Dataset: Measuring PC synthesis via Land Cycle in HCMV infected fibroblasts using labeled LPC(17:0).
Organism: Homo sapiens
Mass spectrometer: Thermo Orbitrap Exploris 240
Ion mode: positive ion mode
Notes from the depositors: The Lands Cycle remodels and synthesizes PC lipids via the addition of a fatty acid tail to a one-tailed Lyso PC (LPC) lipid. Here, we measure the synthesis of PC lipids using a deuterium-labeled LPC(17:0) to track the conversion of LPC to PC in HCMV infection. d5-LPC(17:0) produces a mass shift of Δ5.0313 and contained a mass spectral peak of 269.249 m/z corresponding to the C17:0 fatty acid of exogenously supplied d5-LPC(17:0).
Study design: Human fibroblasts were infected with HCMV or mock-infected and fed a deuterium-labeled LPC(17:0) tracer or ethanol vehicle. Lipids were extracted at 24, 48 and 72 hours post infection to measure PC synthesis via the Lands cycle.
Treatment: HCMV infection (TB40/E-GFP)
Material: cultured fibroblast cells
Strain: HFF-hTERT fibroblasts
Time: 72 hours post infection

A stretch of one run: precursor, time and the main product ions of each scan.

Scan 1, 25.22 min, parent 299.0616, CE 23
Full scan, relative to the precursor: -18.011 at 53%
110.8954 [19] | 186.0847 [21] | 202.0775 [100] |
225.1278 [49] | 228.9689 [32] | 237.9170 [20] |
299.0630 [22]

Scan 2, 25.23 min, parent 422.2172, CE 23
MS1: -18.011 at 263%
60.9065 [17] | 64.0656 [19] | 130.1060 [18] |
172.8667 [22] | 202.0780 [100] | 326.3674 [16] |
348.3023 [17]

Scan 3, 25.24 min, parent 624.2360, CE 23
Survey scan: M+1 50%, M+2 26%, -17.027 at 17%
67.9089 [46] | 68.9371 [51] | 79.9096 [49] |
87.9957 [46] | 103.0230 [51] | 116.0344 [47] |
118.0559 [51] | 124.1457 [55] | 228.9654 [100] |
229.0302 [47] | 369.1345 [53] | 424.5032 [53] |
473.1352 [52] | 478.9138 [51]

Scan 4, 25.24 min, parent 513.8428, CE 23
204.9305 [62] | 228.9645 [100] | 294.1658 [74] |
296.8432 [62] | 335.3593 [59] | 472.3745 [63]

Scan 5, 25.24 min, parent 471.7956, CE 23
55.9079 [78] | 55.9139 [78] | 74.0050 [85] |
97.1103 [80] | 106.0507 [81] | 169.2126 [81] |
228.9681 [100] | 261.8604 [87] | 266.1625 [78]

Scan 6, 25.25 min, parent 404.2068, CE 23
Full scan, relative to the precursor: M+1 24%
55.2668 [67] | 94.2202 [63] | 101.5252 [69] |
103.4291 [55] | 118.5059 [60] | 126.6766 [69] |
173.5535 [76] | 202.9774 [64] | 228.9642 [100]

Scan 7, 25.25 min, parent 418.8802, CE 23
57.0199 [83] | 67.9063 [84] | 149.0258 [100] |
225.2375 [89] | 261.9268 [80]

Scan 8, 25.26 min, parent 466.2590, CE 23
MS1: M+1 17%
88.9784 [89] | 137.8822 [94] | 207.9380 [90] |
227.9498 [95] | 228.9663 [100] | 249.9251 [99] |
406.9291 [91]

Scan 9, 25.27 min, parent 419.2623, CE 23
67.8908 [51] | 74.8981 [48] | 112.9585 [49] |
135.1518 [53] | 164.1622 [57] | 228.9583 [74] |
228.9703 [100] | 326.2022 [59] | 354.6716 [48]

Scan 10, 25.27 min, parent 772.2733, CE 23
231.8609 [84] | 272.7044 [86] | 281.8128 [94] |
282.8596 [89] | 288.1419 [97] | 358.3676 [96] |
389.8944 [100] | 569.0521 [92]

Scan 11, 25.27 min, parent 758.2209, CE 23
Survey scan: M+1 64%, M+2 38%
107.9675 [6] | 149.0452 [13] | 167.0553 [9] |
221.0844 [19] | 221.2518 [6] | 225.0430 [13] |
228.9636 [7] | 239.0955 [18] | 281.0504 [32] |
285.8043 [6] | 295.1030 [7] | 299.0616 [100] |
341.0169 [7] | 355.0697 [51] | 359.0281 [39] |
364.2672 [6] | 377.0602 [6] | 392.9913 [6] |
415.0362 [49] | 429.0884 [69] | 430.0902 [6] |
503.1061 [55] | 730.7145 [6]

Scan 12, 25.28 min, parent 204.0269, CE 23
47.2025 [14] | 53.2819 [12] | 63.6180 [12] |
79.1243 [14] | 106.3244 [13] | 110.7251 [14] |
145.6342 [13] | 154.4566 [13] | 195.5896 [12] |
204.0268 [100]

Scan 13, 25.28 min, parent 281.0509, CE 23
57.9316 [34] | 73.9556 [30] | 86.9094 [35] |
281.0514 [100]

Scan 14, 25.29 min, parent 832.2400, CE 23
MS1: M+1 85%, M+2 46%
88.9128 [10] | 98.9989 [9] | 107.8848 [11] |
202.0659 [20] | 202.0891 [18] | 221.0856 [17] |
228.9686 [19] | 239.0953 [15] | 281.0503 [17] |
299.0625 [24] | 355.0704 [100] | 415.0361 [16] |
503.1067 [13]

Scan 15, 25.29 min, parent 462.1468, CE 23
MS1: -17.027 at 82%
53.9730 [84] | 102.9538 [82] | 124.1224 [79] |
228.9612 [100] | 372.2238 [88] | 444.3322 [75] |
457.4073 [85]

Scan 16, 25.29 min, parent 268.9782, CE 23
53.9124 [65] | 115.0780 [59] | 202.0658 [100] |
217.8483 [58]

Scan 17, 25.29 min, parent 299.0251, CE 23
59.9467 [50] | 202.0081 [46] | 202.0891 [100] |
225.1281 [50]

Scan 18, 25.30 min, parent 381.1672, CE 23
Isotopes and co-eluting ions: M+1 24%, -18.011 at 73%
109.8856 [5] | 197.0965 [6] | 198.8285 [6] |
228.9709 [8] | 248.7492 [6] | 256.8780 [6] |
361.2412 [6] | 381.1671 [100]

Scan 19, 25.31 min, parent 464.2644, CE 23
82.9409 [49] | 88.9782 [53] | 120.0352 [49] |
122.9773 [52] | 133.1043 [43] | 140.0052 [49] |
159.0078 [50] | 228.9671 [100] | 318.1998 [57]

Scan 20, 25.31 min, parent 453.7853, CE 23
100.8599 [100] | 125.8834 [98] | 352.3453 [95]

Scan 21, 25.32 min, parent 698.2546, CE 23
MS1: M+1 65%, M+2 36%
85.0055 [64] | 85.0546 [59] | 103.0745 [51] |
113.9087 [49] | 138.8365 [49] | 149.1367 [58] |
202.0891 [100] | 221.0842 [100] | 228.9608 [62] |
443.0347 [51] | 566.9160 [55]

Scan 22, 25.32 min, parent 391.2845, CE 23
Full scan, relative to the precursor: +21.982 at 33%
92.0967 [100] | 102.8688 [78] | 147.1148 [99] |
315.3250 [96]

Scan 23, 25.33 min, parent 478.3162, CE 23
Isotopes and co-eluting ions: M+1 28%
57.9610 [93] | 76.1098 [90] | 107.9077 [88] |
108.9450 [91] | 404.0137 [100]

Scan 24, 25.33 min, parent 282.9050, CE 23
86.8843 [52] | 183.9677 [50] | 202.0891 [100] |
221.9452 [54] | 228.1382 [55]

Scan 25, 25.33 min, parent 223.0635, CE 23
51.0608 [12] | 51.9120 [14] | 92.1211 [12] |
92.8751 [15] | 103.0662 [13] | 103.0970 [15] |
133.8393 [12] | 223.0635 [100]

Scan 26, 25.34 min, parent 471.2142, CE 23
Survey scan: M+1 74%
146.8132 [17] | 202.0892 [30] | 228.9660 [20] |
316.0183 [16] | 471.2126 [100]

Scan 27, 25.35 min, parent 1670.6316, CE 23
202.0889 [100] | 211.6590 [75] | 380.0645 [83] |
402.1675 [65] | 610.4473 [70] | 1123.1737 [66]

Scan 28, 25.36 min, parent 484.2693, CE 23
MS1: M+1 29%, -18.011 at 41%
80.0769 [32] | 88.9780 [34] | 112.1418 [38] |
228.9610 [34] | 247.1572 [36] | 484.2750 [100]

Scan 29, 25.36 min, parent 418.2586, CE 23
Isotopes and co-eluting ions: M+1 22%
62.9146 [100] | 84.1124 [94] | 85.0682 [91] |
85.9856 [79] | 88.9782 [95] | 245.8090 [91] |
262.9778 [82] | 362.1949 [92] | 404.6680 [80]

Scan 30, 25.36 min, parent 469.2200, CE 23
89.9877 [26] | 93.0715 [23] | 121.1283 [26] |
145.1701 [24] | 160.2048 [22] | 162.8971 [24] |
197.8752 [26] | 236.7594 [28] | 314.8514 [22] |
469.2212 [100]

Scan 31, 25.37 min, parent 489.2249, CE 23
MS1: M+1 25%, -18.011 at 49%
142.0831 [6] | 202.0891 [10] | 228.9654 [9] |
291.1625 [5] | 381.7665 [6] | 407.9848 [6] |
409.0143 [5] | 489.2253 [100]

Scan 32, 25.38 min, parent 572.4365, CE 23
70.0446 [98] | 73.9272 [98] | 74.9003 [98] |
168.0957 [90] | 220.1320 [92] | 230.9967 [100] |
387.4717 [94] | 405.8194 [82]

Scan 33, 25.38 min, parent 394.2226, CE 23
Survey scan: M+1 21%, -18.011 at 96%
54.0753 [59] | 88.9781 [91] | 202.0890 [100] |
228.9694 [92] | 378.1921 [50]

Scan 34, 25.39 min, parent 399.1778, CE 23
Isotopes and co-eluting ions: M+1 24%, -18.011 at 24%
93.9415 [3] | 125.9065 [2] | 228.9702 [7] |
269.8347 [2] | 353.8711 [2] | 399.1777 [100]

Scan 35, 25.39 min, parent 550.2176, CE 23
137.1020 [17] | 202.0892 [33] | 228.9718 [100] |
457.7294 [19]

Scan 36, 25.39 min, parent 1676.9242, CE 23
158.9237 [75] | 196.4539 [89] | 269.5240 [69] |
316.7555 [81] | 328.4436 [85] | 338.7895 [85] |
343.9952 [73] | 446.7020 [100] | 621.7860 [76] |
790.7708 [81] | 851.9409 [80] | 1228.1815 [89] |
1484.6488 [85] | 1629.4221 [85]

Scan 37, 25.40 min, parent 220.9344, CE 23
90.9767 [100] | 104.0672 [24] | 202.0657 [52]

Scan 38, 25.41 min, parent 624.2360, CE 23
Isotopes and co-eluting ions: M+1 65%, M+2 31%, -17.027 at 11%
90.1133 [100] | 117.9873 [82] | 140.0504 [86] |
161.9488 [83] | 189.1687 [81] | 194.8907 [92] |
262.2674 [85] | 405.3597 [87] | 463.5516 [97]

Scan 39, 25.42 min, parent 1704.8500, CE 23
399.2693 [87] | 652.0228 [95] | 969.3455 [92] |
1086.1062 [100] | 1281.0905 [94]

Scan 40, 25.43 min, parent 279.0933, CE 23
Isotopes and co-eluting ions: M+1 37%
50.7875 [6] | 59.7820 [6] | 66.2519 [6] |
279.0930 [100]
